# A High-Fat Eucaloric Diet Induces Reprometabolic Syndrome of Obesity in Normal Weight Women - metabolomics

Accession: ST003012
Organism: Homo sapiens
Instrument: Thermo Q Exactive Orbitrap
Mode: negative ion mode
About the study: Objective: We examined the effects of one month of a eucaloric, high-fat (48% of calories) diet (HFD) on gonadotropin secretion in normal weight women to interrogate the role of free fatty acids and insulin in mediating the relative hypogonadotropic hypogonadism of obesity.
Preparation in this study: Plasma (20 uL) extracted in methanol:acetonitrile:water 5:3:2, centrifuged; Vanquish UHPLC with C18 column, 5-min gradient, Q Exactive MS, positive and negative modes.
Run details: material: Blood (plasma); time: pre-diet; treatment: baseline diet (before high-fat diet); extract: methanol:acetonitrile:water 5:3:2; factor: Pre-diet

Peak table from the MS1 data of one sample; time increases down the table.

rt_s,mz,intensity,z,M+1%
214,119.048,2.3e5,-,-
214,201.052,2.0e5,-,-
214,176.020,2.0e5,-,-
214,216.052,2.0e5,-,-
214,229.048,2.0e5,-,-
214,160.038,1.9e5,-,-
214,100.003,1.8e5,-,-
214,206.031,1.7e5,-,-
214,106.028,1.7e5,-,-
214,214.037,1.7e5,-,-
214,100.014,1.7e5,-,-
214,215.032,1.5e5,-,-
214,180.041,1.5e5,-,-
214,152.009,1.4e5,-,-
214,160.034,1.3e5,-,-
214,162.049,1.2e5,-,-
214,178.036,1.1e5,-,-
214,105.032,1.0e5,-,-
214,210.042,1.0e5,-,-
214,169.039,9.8e4,-,-
214,266.080,9.7e4,-,-
214,153.029,8.5e4,-,-
214,151.014,7.8e4,-,-
214,206.068,7.6e4,-,-
214,119.043,2.5e5,-,-
214,156.038,8.7e4,-,-
214,192.088,6.5e4,-,-
214,246.100,6.2e4,-,-
214,185.070,1.1e5,-,-
214,318.122,1.1e5,-,-
214,116.934,1.0e5,-,-
214,71.012,9.9e4,-,-
214,160.087,7.8e4,-,-
215,687.579,8.2e4,-,-
215,176.065,7.6e4,-,-
216,117.932,1.1e5,-,-
216,773.532,1.0e5,-,-
216,100.924,9.9e4,-,-
216,159.941,9.0e4,-,-
216,738.508,8.5e4,-,-
216,239.078,8.0e4,-,-
216,248.080,7.9e4,-,-
216,219.088,7.0e4,-,-
216,262.988,8.0e4,-,-
216,344.138,6.4e4,-,-
217,114.008,2.1e5,-,-
217,238.093,1.1e5,-,-
217,79.029,3.4e5,-,-
217,198.041,3.3e5,-,-
217,144.043,3.3e5,-,-
217,148.025,3.3e5,-,-
217,135.019,3.1e5,-,-
217,162.030,2.9e5,-,-
217,137.034,2.6e5,-,-
217,152.045,2.6e5,-,-
217,160.014,2.3e5,-,-
217,124.998,1.9e5,-,-
217,165.004,1.5e5,-,-
217,262.085,1.5e5,-,-
217,112.014,1.4e5,-,-
217,129.031,9.7e4,-,-
217,150.017,9.5e4,-,-
217,296.127,9.0e4,-,-
217,147.038,7.3e4,-,-
218,85.003,3.7e5,-,-
218,185.057,3.6e5,-,-
218,98.011,3.6e5,-,-
218,148.033,3.5e5,-,-
218,161.009,3.4e5,-,-
218,96.019,3.2e5,-,-
218,176.057,3.2e5,-,-
218,158.054,3.1e5,-,-
218,126.030,3.1e5,-,-
218,189.041,3.0e5,-,-
218,132.030,2.9e5,-,-
218,121.003,2.9e5,-,-
218,139.025,2.9e5,-,-
218,227.068,2.8e5,-,-
218,183.042,2.7e5,-,-
218,109.998,2.6e5,-,-
218,75.007,2.2e5,-,-
218,79.016,2.2e5,-,-
218,112.998,2.2e5,-,-
218,123.006,2.2e5,-,-
218,187.037,2.1e5,-,-
218,77.013,2.1e5,-,-
218,72.992,2.0e5,-,-
218,99.990,1.9e5,-,-
218,188.021,1.9e5,-,-
218,100.014,1.8e5,-,-
218,105.019,1.8e5,-,-
218,137.009,1.7e5,-,-
218,105.032,1.7e5,-,-
218,181.036,1.7e5,-,-
218,141.029,1.6e5,-,-
218,215.032,1.6e5,-,-
218,221.058,1.6e5,-,-
218,176.046,1.5e5,-,-
218,139.014,1.5e5,-,-
218,169.015,1.5e5,-,-
